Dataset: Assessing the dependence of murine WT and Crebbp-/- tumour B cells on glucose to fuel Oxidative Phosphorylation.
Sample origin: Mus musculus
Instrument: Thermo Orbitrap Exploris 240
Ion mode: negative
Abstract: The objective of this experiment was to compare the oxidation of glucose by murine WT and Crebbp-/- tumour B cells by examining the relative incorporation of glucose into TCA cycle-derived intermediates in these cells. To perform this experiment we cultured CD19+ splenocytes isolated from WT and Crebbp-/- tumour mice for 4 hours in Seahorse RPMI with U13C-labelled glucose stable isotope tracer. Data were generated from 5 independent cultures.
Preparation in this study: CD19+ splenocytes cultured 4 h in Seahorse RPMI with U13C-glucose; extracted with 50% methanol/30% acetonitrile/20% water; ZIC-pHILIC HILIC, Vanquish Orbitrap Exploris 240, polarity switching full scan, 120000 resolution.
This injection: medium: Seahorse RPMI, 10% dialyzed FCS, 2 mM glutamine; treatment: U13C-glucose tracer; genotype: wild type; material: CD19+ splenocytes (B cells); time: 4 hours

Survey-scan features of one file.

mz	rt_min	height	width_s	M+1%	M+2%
91.040	3.76	2.0e5	20	-	-
251.032	3.76	1.9e5	11	-	-
484.164	3.76	8.7e4	9	-	-
357.938	3.76	3.6e4	9	-	-
444.199	3.78	1.9e5	18	-	-
313.931	3.78	1.3e5	16	-	-
322.069	3.78	8.8e4	14	-	-
339.927	3.78	8.0e4	9	-	-
101.981	3.78	3.5e4	9	-	-
291.024	3.79	3.8e4	11	-	-
161.009	3.79	3.4e4	13	-	-
106.041	3.85	1.3e5	11	-	-
76.988	3.87	6.5e4	7	-	-
165.058	3.90	1.0e5	10	-	-
126.905	3.92	1.7e5	34	-	-
169.051	3.92	3.7e4	53	-	-
237.098	3.93	4.2e4	10	-	-
152.002	3.95	1.4e5	12	-	-
135.031	3.96	3.2e4	6	-	-
681.249	3.98	4.6e4	22	-	-
167.066	3.98	3.9e4	124	-	-
455.064	3.98	3.5e4	19	-	-
489.034	3.99	1.7e5	17	-	-
237.084	3.99	7.1e4	15	-	-
470.161	3.99	5.7e4	19	-	-
515.030	3.99	5.5e4	17	-	-
259.073	4.01	4.4e5	17	11	-
708.260	4.01	6.0e4	13	-	-
419.042	4.01	5.9e4	16	-	-
630.130	4.01	5.5e4	21	-	-
497.172	4.02	2.2e5	12	20	-
426.135	4.02	1.9e5	19	16	-
238.088	4.02	6.4e4	15	-	-
299.092	4.02	5.2e4	14	-	-
427.103	4.02	4.8e4	13	-	-
533.041	4.02	3.3e4	12	-	-
441.024	4.02	3.2e4	17	-	-
475.190	4.04	2.8e5	12	19	9
659.267	4.04	1.4e5	18	31	18
299.066	4.04	9.5e4	16	-	-
619.302	4.04	5.6e4	14	-	-
275.047	4.04	3.6e4	16	-	-
552.153	4.04	3.3e4	21	-	-
686.278	4.06	4.1e4	10	-	-
237.081	4.06	3.8e4	16	-	-
490.034	4.06	3.6e4	16	-	-
870.355	4.06	3.3e4	21	-	-
238.091	4.07	6.2e4	17	-	-
185.112	4.07	4.0e4	214	-	-
277.084	4.07	3.3e4	16	-	-
149.108	4.09	6.7e5	99	-	-
294.993	4.09	1.4e5	65	-	-
437.053	4.09	9.3e4	16	-	-
166.050	4.09	5.5e4	28	-	-
79.958	4.10	7.8e4	24	-	-
519.002	4.10	3.3e4	16	-	-
165.058	4.15	1.0e5	12	-	-
140.986	4.16	6.2e4	13	-	-
415.183	4.16	4.6e4	19	-	-
115.007	4.21	3.8e4	214	-	-
339.123	4.23	1.2e5	14	-	-
166.050	4.23	5.8e4	31	-	-
317.079	4.23	5.3e4	14	-	-
379.978	4.23	3.5e4	15	-	-
302.001	4.24	3.6e5	15	-	-
106.041	4.24	2.2e5	7	-	-
83.025	4.24	1.0e5	4	-	-
108.009	4.24	3.7e4	167	-	-
79.957	4.26	8.3e4	15	-	-
303.997	4.26	3.3e4	10	-	-
165.058	4.27	9.0e4	5	-	-
130.087	4.31	3.6e5	13	7	-
372.971	4.31	1.6e5	73	-	-
304.053	4.31	4.8e4	10	-	-
432.024	4.34	3.5e4	122	-	-
123.056	4.35	3.4e4	76	-	-
293.997	4.38	3.6e4	72	-	-
371.974	4.41	4.1e4	70	-	-
165.058	4.46	1.0e5	30	-	-
172.000	4.46	3.6e4	43	-	-
270.102	4.49	2.1e5	18	11	-
624.284	4.51	4.8e4	18	-	-
94.982	4.51	3.8e4	9	-	-
248.057	4.51	3.7e4	20	-	-
202.108	4.52	4.8e4	18	-	-
158.119	4.52	3.6e4	14	-	-
144.975	4.52	3.5e4	21	-	-
176.010	4.57	1.3e5	125	-	-
79.957	4.57	8.5e4	30	-	-
348.091	4.57	4.5e4	13	-	-
106.041	4.60	2.0e5	4	-	-
187.072	4.60	4.0e4	14	-	-
124.991	4.63	2.8e5	14	-	-
146.046	4.63	4.1e4	33	-	-
298.957	4.63	3.4e4	15	-	-
149.108	4.65	5.8e5	108	-	-
237.091	4.66	2.3e5	4	-	-
189.040	4.71	2.1e5	17	13	-
130.087	4.73	3.3e5	14	7	-
304.053	4.74	5.0e4	12	-	-
106.041	4.77	1.5e5	7	-	-
485.134	4.79	3.5e4	98	-	-
267.074	4.80	7.6e4	13	-	-
471.009	4.80	4.1e4	110	-	-
298.914	4.85	1.1e5	127	-	-
339.254	4.85	3.6e4	110	-	-
440.872	4.85	3.5e4	119	-	-
473.283	4.87	3.2e4	120	-	-
392.031	4.90	8.9e4	197	-	-
469.012	4.90	5.0e4	129	-	-
172.000	4.91	3.9e4	40	-	-
166.050	4.93	5.8e4	24	-	-
148.044	4.95	1.1e5	13	-	-
322.009	4.95	1.0e5	11	-	-
165.058	4.95	9.7e4	20	-	-
410.042	4.96	1.4e5	208	-	-
166.051	4.96	5.5e4	12	-	-
338.895	5.05	3.3e4	115	-	-
470.009	5.07	1.9e5	127	-	-
76.988	5.07	1.4e5	7	-	-
96.977	5.07	1.3e5	179	-	-
228.018	5.07	4.4e4	15	-	-
409.046	5.07	3.4e4	198	-	-
106.041	5.10	1.4e5	7	-	-
259.921	5.10	3.4e4	182	-	-
123.056	5.10	3.3e4	17	-	-
217.066	5.15	3.2e4	185	-	-
491.991	5.16	8.6e4	125	-	-
320.896	5.16	4.3e4	100	-	-
166.060	5.18	4.6e4	40	-	-
137.036	5.18	3.3e4	120	-	-
203.082	5.21	2.6e5	17	-	-
380.905	5.21	3.6e4	166	-	-
414.170	5.23	5.6e4	12	-	-
358.880	5.23	5.2e4	119	-	-
165.058	5.27	9.9e4	6	-	-
396.865	5.27	3.9e4	83	-	-
222.098	5.29	4.5e4	15	-	-
166.050	5.35	6.6e4	21	-	-
358.142	5.35	5.0e4	105	-	-
79.957	5.37	8.6e4	33	-	-
136.991	5.38	9.1e4	148	-	-
312.972	5.38	7.5e4	99	-	-
139.007	5.43	3.2e5	146	-	-
569.968	5.43	4.1e4	94	-	-
173.057	5.46	8.1e4	13	-	-
412.074	5.46	4.5e4	99	-	-
165.058	5.48	1.1e5	7	-	-
411.090	5.49	1.2e5	106	-	-
499.148	5.49	3.8e4	122	-	-
166.050	5.51	5.5e4	21	-	-
390.950	5.54	3.4e4	74	-	-
284.024	5.54	3.4e4	110	-	-
527.133	5.55	4.5e4	97	-	-
236.005	5.55	4.1e4	31	-	-
226.996	5.55	3.7e4	68	-	-
116.929	5.57	5.2e5	4	-	-
183.082	5.57	3.5e5	4	-	-
272.883	5.57	1.9e5	4	-	-
195.906	5.57	1.1e5	6	-	-
90.971	5.57	9.8e4	10	-	-
310.902	5.57	8.3e4	21	-	-
168.059	5.57	4.2e4	211	-	-
167.054	5.59	7.2e4	210	-	-
280.903	5.60	4.3e4	143	-	-
165.058	5.62	9.5e4	6	-	-
395.090	5.62	4.7e4	93	-	-
633.260	5.62	3.6e4	90	-	-
355.098	5.63	2.7e5	122	-	-
183.082	5.63	1.3e5	4	-	-
312.011	5.63	7.5e4	66	-	-
313.931	5.63	7.2e4	66	-	-
106.041	5.65	1.7e5	7	-	-
272.019	5.65	9.8e4	83	-	-
79.957	5.65	9.0e4	18	-	-
184.109	5.66	4.1e4	125	-	-
165.058	5.68	1.0e5	7	-	-
292.016	5.68	4.0e4	58	-	-
343.063	5.69	4.2e5	103	-	-
379.138	5.69	6.6e4	101	-	-
421.041	5.69	4.4e4	56	-	-
345.060	5.69	4.1e4	66	-	-
344.062	5.69	3.9e4	41	-	-
297.917	5.69	3.4e4	123	-	-
292.891	5.71	4.7e4	37	-	-
209.091	5.71	4.4e4	117	-	-
681.097	5.71	4.4e4	120	-	-
654.238	5.71	3.4e4	91	-	-
254.015	5.73	1.2e5	53	-	-
118.051	5.73	6.0e4	64	-	-
128.010	5.73	3.2e4	12	-	-
298.087	5.76	2.6e5	13	-	-
116.072	5.76	1.2e5	15	-	-
123.116	5.76	1.0e5	11	-	-
80.917	5.79	6.2e5	4	-	-
106.041	5.79	1.5e5	7	-	-
288.058	5.79	8.6e4	124	-	-
164.035	5.79	5.4e4	92	-	-
78.919	5.80	7.0e5	5	-	-
206.047	5.80	5.0e5	210	-	-
335.210	5.80	8.1e4	16	-	-
380.186	5.80	7.4e4	119	-	-
125.125	5.82	2.2e5	10	13	-
250.037	5.82	1.8e5	210	-	-
266.011	5.82	3.3e4	118	-	-
166.050	5.85	6.0e4	25	-	-
200.023	5.87	8.2e4	13	-	-
461.129	5.87	7.5e4	14	-	-
256.879	5.87	6.0e4	11	-	-
222.765	5.87	5.6e4	12	-	-
207.050	5.87	3.6e4	122	-	-
332.859	5.88	2.4e5	13	15	-
330.861	5.88	2.2e5	13	17	-
142.917	5.88	1.8e5	13	-	-
463.127	5.88	7.4e4	14	26	-
224.763	5.88	4.4e4	11	-	-
140.919	5.90	1.8e5	13	-	-
292.005	5.90	1.0e5	13	-	-
269.961	5.90	3.8e4	10	-	-
252.935	5.90	3.5e4	14	-	-
270.946	5.91	3.9e5	14	8	95
290.007	5.91	1.1e5	14	-	-
253.884	5.91	8.9e4	12	-	-
255.882	5.91	8.8e4	13	-	-
165.058	5.93	1.0e5	6	-	-
290.029	5.96	9.2e4	89	-	-
399.124	5.96	6.0e4	94	-	-
156.078	5.96	3.8e4	8	-	-
165.058	5.99	9.8e4	16	-	-
151.061	5.99	3.9e4	10	-	-
96.985	5.99	3.5e4	147	-	-
165.019	6.01	3.0e5	90	-	-
236.005	6.01	3.7e4	15	-	-
173.958	6.04	1.3e5	81	20	-
288.021	6.04	9.0e4	8	-	-
122.968	6.04	4.7e4	88	-	-
154.947	6.05	2.3e5	74	-	-
174.955	6.05	9.8e4	68	-	-
106.041	6.07	4.0e5	6	-	-
109.041	6.07	1.3e5	4	-	-
83.025	6.07	1.0e5	4	-	-
325.144	6.07	8.2e4	8	-	-
123.056	6.07	3.9e4	16	-	-
114.056	6.08	4.3e5	10	-	-
166.057	6.10	1.7e5	4	-	-
183.082	6.10	1.2e5	4	-	-
366.035	6.10	1.0e5	94	-	-
166.060	6.10	5.4e4	7	-	-
308.057	6.11	9.9e4	63	-	-
166.050	6.13	4.0e4	4	-	-
412.074	6.15	3.6e4	21	-	-
224.013	6.16	3.3e5	7	-	-
226.009	6.16	7.5e4	6	-	-
435.101	6.16	6.1e4	6	-	-
264.005	6.16	4.6e4	5	-	-
316.880	6.16	3.6e4	6	-	-
394.857	6.16	3.3e4	5	-	-
109.041	6.18	1.1e5	6	-	-
168.836	6.18	4.9e4	15	-	-
106.041	6.19	3.4e5	4	-	-
83.025	6.19	1.1e5	6	-	-
179.035	6.19	4.7e4	30	-	-
192.023	6.19	3.4e4	141	-	-
281.972	6.19	3.2e4	5	-	-
170.833	6.21	8.8e4	14	-	-
542.007	6.21	6.4e4	9	-	-
172.830	6.21	5.7e4	14	-	-
191.035	6.21	5.3e4	78	-	-
169.834	6.22	2.3e5	13	-	-
140.072	6.22	1.3e5	88	-	-
210.983	6.22	8.2e4	15	-	-
311.114	6.22	8.0e4	16	-	-
173.829	6.22	4.1e4	17	-	-
137.987	6.22	3.6e4	47	-	-
388.877	6.22	3.6e4	8	-	-
197.808	6.24	6.2e5	4	-	-
195.811	6.24	5.0e5	4	-	-
191.020	6.24	3.8e5	150	-	-
199.805	6.24	3.2e5	4	-	-
136.892	6.24	1.6e5	10	-	-
668.233	6.24	1.4e5	16	-	-
310.130	6.24	1.3e5	26	-	-
226.013	6.24	1.3e5	16	-	-
171.832	6.24	9.8e4	9	-	-
133.051	6.24	7.4e4	54	-	-
189.077	6.24	6.3e4	8	-	-
135.895	6.24	5.4e4	18	-	-
523.996	6.24	5.2e4	7	-	-
293.997	6.24	4.0e4	13	-	-
269.901	6.24	3.5e4	5	-	-
223.109	6.24	3.3e4	12	-	-
145.014	6.24	3.3e4	23	-	-
208.986	6.25	2.3e5	18	-	-
268.901	6.25	1.6e5	11	-	-
270.898	6.25	7.0e4	10	-	-
244.119	6.25	6.8e4	64	-	-
216.088	6.25	5.7e4	14	-	-
329.124	6.25	5.6e4	35	-	-
228.009	6.25	5.3e4	15	-	-
326.125	6.25	4.3e4	17	-	-
240.088	6.25	3.7e4	67	-	-
370.867	6.25	3.6e4	7	-	-
206.031	6.25	3.4e4	16	-	-
417.180	6.27	6.0e5	12	21	34
293.176	6.27	1.1e5	15	-	-
670.230	6.27	8.6e4	14	-	-
290.906	6.27	8.4e4	10	-	-
242.103	6.27	8.2e4	17	-	-
519.097	6.27	6.7e4	14	-	-
312.145	6.27	4.6e4	9	-	-
203.056	6.27	4.0e4	13	-	-
631.021	6.27	3.5e4	14	-	-
201.040	6.27	3.5e4	72	-	-
365.889	6.27	3.3e4	7	-	-
296.114	6.27	3.2e4	152	-	-
457.145	6.29	4.9e5	17	16	39
287.912	6.29	3.4e5	11	12	43
130.957	6.29	2.3e5	11	-	-
273.101	6.29	1.4e5	10	-	-
215.056	6.29	1.4e5	60	-	-
328.169	6.29	1.1e5	12	-	-
243.087	6.29	1.1e5	16	-	-
366.886	6.29	8.9e4	12	-	-
726.192	6.29	8.2e4	15	-	-
392.883	6.29	7.8e4	15	-	-
234.921	6.29	7.1e4	10	-	-
422.159	6.29	6.1e4	13	-	-
728.188	6.29	6.0e4	14	-	-
329.153	6.29	5.7e4	11	-	-
275.098	6.29	5.4e4	8	-	-
577.056	6.29	5.0e4	15	-	-
217.108	6.29	4.8e4	6	-	-
305.019	6.29	4.7e4	17	-	-
175.061	6.29	4.4e4	90	-	-
669.236	6.29	4.0e4	15	-	-
190.036	6.29	3.7e4	15	-	-
282.098	6.29	3.4e4	89	-	-
515.104	6.30	3.3e5	15	16	73
212.928	6.30	1.9e5	12	-	-
188.093	6.30	1.6e5	12	-	-
575.059	6.30	1.4e5	15	-	-
132.954	6.30	1.1e5	9	-	-
311.093	6.30	1.1e5	19	-	-
233.924	6.30	1.1e5	11	-	-
319.990	6.30	6.4e4	17	-	-
338.895	6.30	6.1e4	13	-	-
204.051	6.30	4.8e4	17	-	-
146.046	6.30	4.6e4	38	-	-
183.066	6.30	3.5e4	90	-	-
306.013	6.32	4.9e5	17	8	-
363.971	6.32	2.3e5	16	-	-
361.974	6.32	2.3e5	15	-	-
364.889	6.32	1.9e5	9	-	-
390.886	6.32	1.8e5	12	-	-
277.931	6.32	1.1e5	18	-	-
171.832	6.32	9.6e4	8	-	-
421.930	6.32	8.3e4	14	-	-
419.933	6.32	6.5e4	15	-	-
152.884	6.32	6.0e4	12	-	-
423.927	6.32	5.3e4	14	-	-
239.004	6.32	3.9e4	6	-	-
460.145	6.32	3.6e4	10	-	-
119.947	6.32	3.6e4	6	-	-
377.948	6.32	3.5e4	16	-	-
304.016	6.33	6.5e5	17	-	-
276.932	6.33	5.8e5	27	-	-
311.912	6.33	5.5e5	15	-	-
199.805	6.33	5.0e5	4	-	-
336.898	6.33	3.9e5	15	-	-
135.030	6.33	1.9e5	12	15	-
139.043	6.33	1.7e5	8	-	-
275.935	6.33	1.6e5	26	-	-
335.902	6.33	1.2e5	14	-	-
257.925	6.33	1.0e5	18	-	-
396.865	6.33	7.0e4	11	-	-
321.987	6.33	6.8e4	18	-	-
212.936	6.33	6.2e4	12	-	-
414.875	6.33	5.6e4	11	-	-
379.945	6.33	5.4e4	15	-	-
195.051	6.33	5.4e4	39	-	-
389.889	6.33	5.0e4	13	-	-
786.147	6.33	4.3e4	15	-	-
141.021	6.33	4.2e4	11	-	-
179.056	6.33	4.0e4	15	-	-
236.096	6.33	3.7e4	22	-	-
202.072	6.33	3.4e4	10	-	-
205.075	6.35	2.2e5	15	-	-
83.025	6.35	1.7e5	4	-	-
406.902	6.35	1.6e5	13	-	-
109.041	6.35	1.5e5	4	-	-
573.062	6.35	1.3e5	13	-	-
365.968	6.35	9.9e4	14	-	-
334.913	6.35	9.9e4	17	-	-
278.928	6.35	6.2e4	19	-	-
633.018	6.35	5.6e4	13	-	-
247.057	6.35	5.4e4	32	-	-
233.935	6.35	5.2e4	21	-	-
150.887	6.35	4.9e4	15	-	-
260.918	6.35	4.8e4	16	-	-
366.016	6.35	4.6e4	12	-	-
